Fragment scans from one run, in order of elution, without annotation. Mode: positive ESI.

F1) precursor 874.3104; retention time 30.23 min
Low, below 5%: 82.9310, 125.0551, 149.0881, 428.4980
Mid, 5-20%: 81.0741, 86.0930, 95.1020, 146.9610, 429.2731
High, 20-50%: 669.7080, 691.6600
Top, above 50% of base peak: 184.0401, 314.2820, 815.6520

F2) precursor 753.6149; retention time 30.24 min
Low, below 5%: 86.1110
Mid, 5-20%: 186.0860, 570.6470
High, 20-50%: 185.0910
Top, above 50% of base peak: 184.0461

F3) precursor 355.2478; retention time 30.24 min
Mid, 5-20%: 83.0710, 95.0910, 123.0500, 137.1530, 147.0240, 149.1080, 165.0880, 277.1520
High, 20-50%: 56.9950, 249.2050, 267.2060, 269.0240
Top, above 50% of base peak: 72.9990, 284.9531

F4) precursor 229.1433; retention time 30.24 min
Mid, 5-20%: 56.9410, 70.9920, 83.0321, 95.0270, 109.0970, 115.0480, 183.1120
High, 20-50%: 54.9650, 69.0270, 88.0980, 108.0200, 114.1150, 151.0710
Top, above 50% of base peak: 100.1040

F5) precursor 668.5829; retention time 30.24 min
Low, below 5%: 82.9610, 99.9650, 369.2780, 472.3160, 500.3360, 577.5931, 611.3610, 613.5081, 650.8330
Mid, 5-20%: 555.4330
Top, above 50% of base peak: 74.0240, 556.3931, 612.5380, 668.5850

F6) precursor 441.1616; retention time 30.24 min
Mid, 5-20%: 95.1141, 109.0841, 110.9910, 181.0811, 315.0840, 327.9500, 351.8760, 352.2470, 357.0121, 370.6671, 381.3100, 385.0941
High, 20-50%: 158.9810
Top, above 50% of base peak: 99.0051

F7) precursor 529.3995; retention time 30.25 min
Low, below 5%: 81.0180, 86.1170, 103.1300, 127.0640, 264.2801, 283.2420, 347.2310
Mid, 5-20%: 102.1200, 369.3240, 495.3111
High, 20-50%: 185.0031, 512.4070
Top, above 50% of base peak: 104.1090, 184.0670

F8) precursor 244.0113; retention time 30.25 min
Low, below 5%: 111.9100, 129.9301, 141.0121, 158.0000, 163.1221, 197.9280
Mid, 5-20%: 141.9861, 187.9680, 215.9370, 225.9380
High, 20-50%: 73.0991, 159.9520
Top, above 50% of base peak: 54.9271, 83.0281

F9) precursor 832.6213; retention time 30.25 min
Low, below 5%: 71.0220, 133.1580, 185.1040, 203.1850, 341.3810, 649.1631
Mid, 5-20%: 86.0831, 147.0000, 361.3351, 472.3550, 627.6220
High, 20-50%: 773.6320
Top, above 50% of base peak: 184.0930, 649.5601

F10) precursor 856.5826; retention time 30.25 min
Low, below 5%: 125.0261, 187.0660, 283.9020, 502.2550, 810.4941
Mid, 5-20%: 146.8860, 185.0901, 186.1100, 651.6610
High, 20-50%: 797.5340
Top, above 50% of base peak: 184.0710, 673.5701

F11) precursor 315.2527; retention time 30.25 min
Mid, 5-20%: 121.0780, 158.9630, 186.0551, 203.1951
High, 20-50%: 54.9761, 56.9470, 71.0301, 81.0300, 90.9670, 102.1080, 139.0641, 204.1670, 227.1620
Top, above 50% of base peak: 216.1480

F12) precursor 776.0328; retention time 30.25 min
Mid, 5-20%: 185.0421, 441.7440, 483.9070, 514.5650, 514.9691, 578.7640, 606.0760
High, 20-50%: 384.8400, 426.9320, 468.8661, 510.9290, 542.7921, 716.0060
Top, above 50% of base peak: 184.0750

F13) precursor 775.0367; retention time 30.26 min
Low, below 5%: 86.0311, 383.7600, 425.7690, 440.8401, 513.7841, 577.8630, 715.0151
Mid, 5-20%: 185.0660, 467.7910, 509.8791, 541.7590
High, 20-50%: 314.2961, 315.3790
Top, above 50% of base peak: 184.1030

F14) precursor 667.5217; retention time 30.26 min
Low, below 5%: 401.2690, 429.3580, 443.1831, 457.3881, 471.3550, 485.2720, 543.4841, 555.9691
Mid, 5-20%: 499.3480, 649.7440
Top, above 50% of base peak: 555.4091, 611.5231

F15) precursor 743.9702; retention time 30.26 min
Mid, 5-20%: 184.9990, 384.7891, 399.8470, 428.9280, 578.8480
High, 20-50%: 412.8870, 454.8110, 469.7451, 496.8200, 620.7390, 621.0770
Top, above 50% of base peak: 184.0760, 511.8370, 538.9040

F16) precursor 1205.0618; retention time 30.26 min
Low, below 5%: 365.3710, 421.9740, 520.6040, 599.3550, 617.9550, 732.1750
Mid, 5-20%: 609.3870, 610.3071, 611.2900, 618.4460, 777.7390, 921.1340
Top, above 50% of base peak: 610.6071, 617.5131

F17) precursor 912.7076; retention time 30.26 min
Mid, 5-20%: 111.0920, 133.1211, 149.1500, 175.1951, 183.9880, 189.2371, 217.2241, 219.1011, 228.1120, 243.1241, 268.0310, 329.1951
High, 20-50%: 109.1050
Top, above 50% of base peak: 197.0000

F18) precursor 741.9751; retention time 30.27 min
Mid, 5-20%: 184.8680, 186.1310, 399.2030, 410.7210, 424.8071, 452.7111, 504.3570, 618.2530, 668.8251
High, 20-50%: 494.9020, 509.9751, 536.9191, 618.8921
Top, above 50% of base peak: 184.0190

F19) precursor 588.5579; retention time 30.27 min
Mid, 5-20%: 71.0651, 93.0571, 106.9850, 111.0301, 149.1030
High, 20-50%: 67.0520, 68.9641, 81.0950, 83.0750, 95.0450, 109.1250, 121.1121, 135.1140
Top, above 50% of base peak: 307.3491

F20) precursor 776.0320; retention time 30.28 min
Mid, 5-20%: 86.0720, 185.0931, 426.8181, 427.7891, 469.9030, 511.7090, 515.7191, 543.8760, 579.8590, 593.2250, 717.0200, 760.2571
High, 20-50%: 512.0990
Top, above 50% of base peak: 184.0590

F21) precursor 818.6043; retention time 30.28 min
Low, below 5%: 86.0600
Mid, 5-20%: 185.0141, 186.0880, 635.5670, 759.5280
Top, above 50% of base peak: 184.1071

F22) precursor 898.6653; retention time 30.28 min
Low, below 5%: 81.0100, 95.1191, 97.0580, 110.9480, 121.0840, 125.0000, 196.9700
Mid, 5-20%: 83.0720, 147.0170, 184.0871, 693.7031
Top, above 50% of base peak: 715.7111, 839.6700

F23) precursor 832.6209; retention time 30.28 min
Low, below 5%: 472.4460, 473.3620, 650.2430
Mid, 5-20%: 86.0421, 147.0111, 185.0130, 361.3220, 362.2690, 628.5870, 649.6270
High, 20-50%: 774.5980
Top, above 50% of base peak: 184.0130, 650.6270

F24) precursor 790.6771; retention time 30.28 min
Low, below 5%: 86.0720
Mid, 5-20%: 186.0741, 790.6820
High, 20-50%: 185.0791
Top, above 50% of base peak: 184.1001

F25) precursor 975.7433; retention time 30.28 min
Mid, 5-20%: 252.1750, 253.2231, 282.3480, 283.2531, 613.6281, 614.7150, 615.7330, 631.8130, 957.5881
High, 20-50%: 266.2950, 632.5920, 633.6600
Top, above 50% of base peak: 264.2920, 265.2910

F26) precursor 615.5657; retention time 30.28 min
Mid, 5-20%: 313.3680, 314.2870, 340.3030, 341.2791, 342.2950, 355.8020, 398.8260, 425.9100, 440.6551, 467.7890, 509.8730, 551.9650
High, 20-50%: 383.6850
Top, above 50% of base peak: 580.5500

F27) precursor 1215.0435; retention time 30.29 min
Mid, 5-20%: 255.0231, 551.8590, 604.1021, 621.0020, 644.5831, 764.8281, 930.5830, 1106.9930
High, 20-50%: 617.8221, 620.0340, 620.5400
Top, above 50% of base peak: 617.3660, 618.5340, 619.4930

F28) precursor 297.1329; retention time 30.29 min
Mid, 5-20%: 83.0840, 97.0230, 121.0450, 226.0420, 281.1430
High, 20-50%: 54.9350, 56.9361, 68.9370, 73.0151, 81.0770, 91.0420, 225.0930, 282.9510
Top, above 50% of base peak: 227.0480

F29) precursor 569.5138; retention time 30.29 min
Mid, 5-20%: 69.0780, 71.0561, 80.9880, 83.0721, 85.0840, 95.0230, 109.0981, 123.0441, 239.1450, 341.2840, 369.3281, 513.3331
Top, above 50% of base peak: 313.2600, 551.4921

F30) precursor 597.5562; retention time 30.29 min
Low, below 5%: 81.0160, 95.1340, 313.2280
Mid, 5-20%: 83.0150, 314.1281, 315.2680, 330.2761, 339.2400, 340.4081, 341.2230, 541.3850, 541.8440
Top, above 50% of base peak: 312.2801, 579.5720

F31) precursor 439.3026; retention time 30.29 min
Low, below 5%: 102.1171, 379.1390, 383.8840
Mid, 5-20%: 57.0280
Top, above 50% of base peak: 326.9920, 383.1801

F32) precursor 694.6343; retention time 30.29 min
Mid, 5-20%: 356.6511, 441.6990, 495.2330, 553.3320, 570.4960, 584.9440, 607.4510
High, 20-50%: 426.8170, 468.8890, 525.9410, 634.9190
Top, above 50% of base peak: 74.0720, 510.9330, 552.8950

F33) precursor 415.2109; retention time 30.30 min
Low, below 5%: 71.0361, 73.0070, 85.0060, 91.0671, 99.0610, 111.0810, 128.9031, 134.9710, 150.9840
Mid, 5-20%: 345.9280
Top, above 50% of base peak: 119.1190, 120.0820

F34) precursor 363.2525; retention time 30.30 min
Low, below 5%: 81.1070, 89.0670, 99.1180, 101.9670, 121.1291, 195.1070, 275.1160, 306.8210
Mid, 5-20%: 123.1030, 143.1270, 202.0780
High, 20-50%: 56.9971, 250.9381
Top, above 50% of base peak: 148.9550

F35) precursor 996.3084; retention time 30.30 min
Mid, 5-20%: 167.1001, 223.0191, 224.9191, 285.9401, 300.0490, 371.0980, 429.9100
High, 20-50%: 284.9570, 299.0750, 359.9720, 429.0220
Top, above 50% of base peak: 355.0460, 356.0991, 359.0280

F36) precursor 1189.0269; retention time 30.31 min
Mid, 5-20%: 183.9830, 301.2251, 502.5570, 787.4770, 810.7380
High, 20-50%: 591.3930, 593.6351, 594.4760, 617.6310, 619.7701, 620.6250
Top, above 50% of base peak: 592.4320, 618.3770, 619.4271

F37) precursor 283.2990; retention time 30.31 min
High, 20-50%: 88.0711
Top, above 50% of base peak: 142.0701

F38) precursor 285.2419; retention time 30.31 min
Mid, 5-20%: 229.1100
High, 20-50%: 69.0280, 81.0400, 85.0091, 95.0331, 99.0700, 109.1461, 142.0930, 143.1270, 144.1220, 243.0931, 269.0080
Top, above 50% of base peak: 56.9470, 71.0320

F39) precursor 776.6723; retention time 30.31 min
Low, below 5%: 186.0500, 652.6310
Mid, 5-20%: 86.0780, 146.9380, 185.0110, 571.5830, 593.5270, 717.6141, 776.6791
Top, above 50% of base peak: 184.0611

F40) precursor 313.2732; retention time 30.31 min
Mid, 5-20%: 226.1600
High, 20-50%: 54.9421, 69.0570, 71.0731, 81.0340, 91.0991, 95.0770, 97.0760, 149.0760, 185.1040
Top, above 50% of base peak: 56.9411, 121.1040, 139.1030, 203.0591

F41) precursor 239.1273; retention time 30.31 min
Mid, 5-20%: 133.1540, 163.0650
High, 20-50%: 69.0601, 70.9911, 73.0310, 83.1080, 89.0210, 105.0230, 165.0040, 193.1090
Top, above 50% of base peak: 56.9870, 91.0240, 95.0470, 221.1151

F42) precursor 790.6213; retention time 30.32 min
Low, below 5%: 731.5430
Mid, 5-20%: 185.9951
High, 20-50%: 185.0490
Top, above 50% of base peak: 184.1120

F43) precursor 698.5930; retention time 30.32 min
Mid, 5-20%: 66.9681, 166.8710, 226.8441, 281.0491, 313.0840
High, 20-50%: 148.9470, 221.0910, 295.0861, 369.0351
Top, above 50% of base peak: 225.0650, 239.0390, 299.0920, 425.3370, 551.5890

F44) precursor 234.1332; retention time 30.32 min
Mid, 5-20%: 44.9090, 54.9750, 56.9671, 71.0321, 88.9410, 99.1001, 101.0230, 129.1460, 199.1121
High, 20-50%: 83.0500
Top, above 50% of base peak: 111.0520, 154.9921, 173.0530, 217.0970

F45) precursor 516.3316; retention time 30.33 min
Low, below 5%: 95.1250, 133.0390, 135.0970, 456.3760
Mid, 5-20%: 74.0471, 85.1170, 88.0350, 127.0571, 327.1601, 404.1771, 460.4571
High, 20-50%: 119.0341, 355.3640
Top, above 50% of base peak: 102.1111

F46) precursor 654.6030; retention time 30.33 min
Mid, 5-20%: 70.9321, 109.0900, 485.2811, 542.3290
High, 20-50%: 313.2621, 470.9540, 524.9741, 527.9341, 530.7261, 541.5010, 555.1451
Top, above 50% of base peak: 581.2730, 598.4221, 637.3041

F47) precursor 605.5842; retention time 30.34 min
Mid, 5-20%: 66.9871, 69.0741, 81.0691, 83.0950, 95.1060, 97.0630, 109.0731, 121.1201, 135.1351, 225.1821, 266.2350
Top, above 50% of base peak: 299.2750, 346.2780, 570.6271

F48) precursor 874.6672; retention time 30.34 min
Low, below 5%: 80.9410, 97.0061, 104.0680, 125.0301, 146.9200
Mid, 5-20%: 86.0860, 314.1721, 669.7651, 691.6191, 874.6680
High, 20-50%: 815.6331
Top, above 50% of base peak: 184.1080

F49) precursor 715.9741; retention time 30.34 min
Mid, 5-20%: 400.8720
High, 20-50%: 356.8181, 399.7950, 441.7920, 483.7291, 514.8060, 542.9091, 591.9330, 606.0300
Top, above 50% of base peak: 384.7340, 426.8191, 468.7590, 510.8951, 578.9340

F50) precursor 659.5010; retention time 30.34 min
Mid, 5-20%: 86.0600, 109.0771, 125.0080, 309.1380, 338.2870, 362.4350, 424.8970, 501.7050, 535.7590, 544.3611, 591.6860, 641.4691
High, 20-50%: 185.0681
Top, above 50% of base peak: 184.0050

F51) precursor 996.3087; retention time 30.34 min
High, 20-50%: 286.9571, 298.9590, 301.1281, 359.8541, 360.9420, 361.8781, 429.9910, 431.1270
Top, above 50% of base peak: 284.9691, 286.0220, 355.1690, 356.1451, 357.0590, 359.0391

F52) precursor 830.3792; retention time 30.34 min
Low, below 5%: 314.7711, 363.1471, 419.1350, 650.8251, 771.9820
Mid, 5-20%: 86.0791, 146.9680, 185.0720, 570.5790, 625.5621
High, 20-50%: 771.5090
Top, above 50% of base peak: 184.0511, 314.2310, 647.5471

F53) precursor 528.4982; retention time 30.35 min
Mid, 5-20%: 201.1270, 269.9150, 321.2660, 367.3801
High, 20-50%: 70.9971, 86.0450, 87.0831, 89.0800, 104.1210, 402.6660, 457.2411, 472.4120, 510.5751
Top, above 50% of base peak: 184.0160

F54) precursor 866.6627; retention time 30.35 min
Low, below 5%: 86.0960, 124.9021, 146.9800, 184.9511, 722.6410, 807.6870, 808.5421
Mid, 5-20%: 598.4770, 683.6950, 781.6740
Top, above 50% of base peak: 184.0130

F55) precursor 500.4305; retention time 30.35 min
Low, below 5%: 68.9850, 102.0880, 128.9230, 185.0531, 315.0110, 359.1670, 388.2380, 465.4940
Mid, 5-20%: 117.0831, 203.1451, 386.8841, 444.3660
High, 20-50%: 500.4290
Top, above 50% of base peak: 73.9590

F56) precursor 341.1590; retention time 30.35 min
Mid, 5-20%: 54.9380, 66.9610, 69.0370, 71.0390, 81.0760, 83.0141, 95.0820, 97.0250, 109.0980, 325.0410
High, 20-50%: 57.0641, 73.0331, 91.0220
Top, above 50% of base peak: 99.0331

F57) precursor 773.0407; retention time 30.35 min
Mid, 5-20%: 220.9730, 238.8580, 511.8820, 575.8990, 576.2701, 603.0030, 649.4731, 713.0370
High, 20-50%: 381.7271, 423.8220, 465.8841, 508.0490, 539.9650
Top, above 50% of base peak: 184.0650

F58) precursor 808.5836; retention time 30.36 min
Low, below 5%: 185.0110
Mid, 5-20%: 86.0861, 146.9261, 603.5330, 749.6240
High, 20-50%: 625.5610
Top, above 50% of base peak: 184.0800

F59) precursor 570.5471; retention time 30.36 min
High, 20-50%: 66.9741, 68.9911, 85.0770, 121.1190, 123.0890, 313.2500, 552.5710
Top, above 50% of base peak: 71.0731, 83.0510, 95.0960, 97.1251, 109.0870, 272.2470, 314.2580

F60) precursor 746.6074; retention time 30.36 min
Low, below 5%: 85.9980, 147.0010, 286.2730, 287.1880, 601.6291
Mid, 5-20%: 184.9830, 606.5200, 623.6151
Top, above 50% of base peak: 184.0341

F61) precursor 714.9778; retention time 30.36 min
High, 20-50%: 398.6900, 399.7780, 440.7780, 482.9720, 513.8281, 562.8981, 590.8701
Top, above 50% of base peak: 383.8221, 425.8560, 467.8790, 509.8940, 541.9100, 577.9771, 604.9661

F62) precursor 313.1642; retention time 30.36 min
Mid, 5-20%: 55.0300, 67.0791, 69.1031, 97.0851, 99.0971, 109.1281, 123.1301, 257.1880
High, 20-50%: 71.0471, 85.1171, 95.0950
Top, above 50% of base peak: 57.0261, 91.0810, 149.0251

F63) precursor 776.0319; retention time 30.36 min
Mid, 5-20%: 185.0171, 264.2860, 471.8521, 513.9020, 516.6910, 544.9360, 546.0040, 581.7360, 594.8810, 598.4460, 608.9990
High, 20-50%: 184.0930, 718.9551
Top, above 50% of base peak: 262.2420

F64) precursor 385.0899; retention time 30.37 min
Mid, 5-20%: 73.0350, 90.9730, 102.0051, 149.0100, 166.9590, 227.0430, 295.0700, 329.0020
High, 20-50%: 99.0291, 221.0360, 239.0441, 299.0560
Top, above 50% of base peak: 225.0840, 356.7640

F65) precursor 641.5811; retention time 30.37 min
Low, below 5%: 107.1141, 109.0710, 111.1431, 121.0590
Mid, 5-20%: 266.2140, 339.0970, 529.4780, 585.3950, 605.6561, 623.5840
High, 20-50%: 342.2770
Top, above 50% of base peak: 340.2780, 341.1990, 606.6260

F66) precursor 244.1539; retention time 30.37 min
Low, below 5%: 56.9770, 57.9560, 132.0641, 141.9590, 155.0071, 161.9700, 184.0081, 198.0610
Mid, 5-20%: 157.9261, 188.0351, 215.9940
High, 20-50%: 73.0120, 159.9901
Top, above 50% of base peak: 54.9241

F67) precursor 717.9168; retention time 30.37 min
High, 20-50%: 358.7540, 427.7920, 485.7730, 516.7360, 523.8120, 544.9520, 581.1400, 593.9080, 608.1270
Top, above 50% of base peak: 183.9980, 386.8140, 428.8590, 470.8550, 512.8900

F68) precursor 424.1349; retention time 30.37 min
Low, below 5%: 70.9731, 101.0800, 123.1450, 133.0990, 202.0620, 239.2011, 250.2340, 352.3710, 356.6711, 381.7271, 406.4200
Mid, 5-20%: 351.9840, 353.8030
Top, above 50% of base peak: 99.0370

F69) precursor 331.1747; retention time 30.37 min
Mid, 5-20%: 54.9760, 57.0131, 68.9800, 83.1191, 94.9601, 107.8920, 109.0510, 117.0120, 149.0950, 161.1381, 271.1320, 313.2421
High, 20-50%: 331.1780
Top, above 50% of base peak: 98.9800

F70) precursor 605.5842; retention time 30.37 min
Low, below 5%: 348.3630, 494.8690
Mid, 5-20%: 300.3170, 347.3560, 383.1630, 572.6511
High, 20-50%: 439.2570, 551.3651
Top, above 50% of base peak: 495.3320

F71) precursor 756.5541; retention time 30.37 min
Mid, 5-20%: 186.0820, 570.5450
High, 20-50%: 185.0641
Top, above 50% of base peak: 184.1021

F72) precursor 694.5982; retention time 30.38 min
Low, below 5%: 82.9840, 183.9550, 426.8560, 468.9710, 495.2491, 526.0130, 570.5170, 592.4810, 603.5800, 607.2770
Mid, 5-20%: 510.8620, 553.0131
High, 20-50%: 100.0080
Top, above 50% of base peak: 73.9700

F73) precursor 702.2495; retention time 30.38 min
High, 20-50%: 149.0090, 167.0450, 184.0661
Top, above 50% of base peak: 221.0870, 223.1581, 224.9910, 226.0690, 227.0280, 239.0860, 240.0500, 241.1740, 297.1041, 301.1590, 371.0960

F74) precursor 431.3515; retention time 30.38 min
Mid, 5-20%: 71.0020, 73.0340, 85.0321, 91.0270, 166.0181, 178.9960, 193.1781, 207.2261, 343.0370
High, 20-50%: 151.0730, 165.0780, 360.7610, 361.1451
Top, above 50% of base peak: 167.0990

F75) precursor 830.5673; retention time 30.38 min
Low, below 5%: 125.0430, 419.2420, 475.3780, 570.5260, 625.5230
Mid, 5-20%: 86.0510, 147.0260, 185.1120, 363.2030, 650.6950, 771.6030
High, 20-50%: 647.5660
Top, above 50% of base peak: 184.0840

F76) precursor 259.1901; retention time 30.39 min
High, 20-50%: 99.0880, 241.1070
Top, above 50% of base peak: 55.0270, 56.9330, 80.9980, 95.0590, 101.0810, 111.0090, 123.0140, 129.0680, 149.0530, 175.1240, 177.2240, 217.0780

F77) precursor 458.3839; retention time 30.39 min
Mid, 5-20%: 71.0450, 83.8831, 88.0550, 89.0740, 139.1030, 153.0110, 185.1291, 311.1100, 401.9651
High, 20-50%: 181.1190, 198.9630, 203.1190, 308.2680
Top, above 50% of base peak: 127.0530

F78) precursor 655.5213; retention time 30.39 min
Low, below 5%: 95.0570, 638.5080
Mid, 5-20%: 313.3241, 339.2420, 487.3030, 577.4221, 582.2170
Top, above 50% of base peak: 543.4551, 599.5050

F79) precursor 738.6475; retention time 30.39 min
Low, below 5%: 86.0840, 617.7740
Mid, 5-20%: 186.1190, 313.2190, 599.5130
High, 20-50%: 184.9590
Top, above 50% of base peak: 184.0331

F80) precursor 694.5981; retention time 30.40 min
Low, below 5%: 512.0210, 552.4410
Mid, 5-20%: 385.8690, 427.9491, 469.9270, 484.1050, 526.9960, 583.3720, 583.6760, 636.0991
High, 20-50%: 100.1050, 553.8661
Top, above 50% of base peak: 74.0151, 639.5050

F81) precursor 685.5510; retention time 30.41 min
Mid, 5-20%: 221.0321, 223.1140, 225.0940, 227.0170, 239.1720, 240.1660, 300.0831, 301.0840, 355.0361, 355.9130, 360.0400, 617.4341
High, 20-50%: 184.0381
Top, above 50% of base peak: 570.6011

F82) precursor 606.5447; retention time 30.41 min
Mid, 5-20%: 66.9871, 69.0110, 81.0041, 83.0830, 85.0991, 95.0451, 97.0291, 109.0540, 266.1890
Top, above 50% of base peak: 299.3260, 300.2880, 346.3540, 347.3051, 571.6560

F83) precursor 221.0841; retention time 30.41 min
Low, below 5%: 44.9490, 69.0520, 91.8830, 109.0700, 177.0990, 208.9990
Mid, 5-20%: 56.9580, 73.0110, 75.0530, 91.0421, 93.0500, 95.0520, 121.0511
Top, above 50% of base peak: 149.0280

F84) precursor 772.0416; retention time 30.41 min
Low, below 5%: 86.0780, 227.1480, 268.2640, 294.1031, 533.9880
Mid, 5-20%: 149.0840, 221.0931, 225.0940, 295.2420, 299.0261, 369.1230, 489.9641
High, 20-50%: 239.1270
Top, above 50% of base peak: 184.0300

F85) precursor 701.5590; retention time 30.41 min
High, 20-50%: 371.1891
Top, above 50% of base peak: 148.9890, 184.0240, 221.1190, 223.1181, 225.0580, 226.0680, 226.9821, 239.0190, 240.0700, 241.0421, 297.1000, 299.0600, 301.0900

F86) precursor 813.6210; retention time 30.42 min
Top, above 50% of base peak: 183.9220

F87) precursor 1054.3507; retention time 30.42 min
Mid, 5-20%: 149.0400, 286.0410, 299.2080, 345.0291, 360.2080
High, 20-50%: 225.1160, 285.0500, 298.8980, 300.1010, 355.8680, 356.1851, 370.9490
Top, above 50% of base peak: 355.0481, 359.0670

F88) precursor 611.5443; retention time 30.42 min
Low, below 5%: 121.0910, 356.0550
Mid, 5-20%: 81.0430, 83.0920, 97.0220, 307.2650, 313.3030, 314.1651, 337.1220, 338.0830, 354.9701, 555.4670, 576.5861
Top, above 50% of base peak: 611.5450

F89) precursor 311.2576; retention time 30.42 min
Mid, 5-20%: 69.0230, 81.0500, 83.0971, 85.1011, 95.0701, 97.0731, 111.1310, 226.9780
High, 20-50%: 56.9630, 73.0051, 91.1150, 224.9570
Top, above 50% of base peak: 221.0390, 239.0840

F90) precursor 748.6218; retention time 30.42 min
Low, below 5%: 186.1181
Mid, 5-20%: 86.0760, 146.9411, 185.0280, 603.6151
High, 20-50%: 625.5491
Top, above 50% of base peak: 184.0780

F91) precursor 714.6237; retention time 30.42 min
Mid, 5-20%: 384.0731, 425.5120, 514.0960
High, 20-50%: 339.3600, 355.7050, 398.8750, 425.8510, 467.7260, 468.0691, 541.7610, 590.9010, 604.8040
Top, above 50% of base peak: 509.8961, 577.9720

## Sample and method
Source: Homo sapiens
Instrument: Orbitrap Eclipse
Method: MS/MS in quadrupole linear ion trap
Material: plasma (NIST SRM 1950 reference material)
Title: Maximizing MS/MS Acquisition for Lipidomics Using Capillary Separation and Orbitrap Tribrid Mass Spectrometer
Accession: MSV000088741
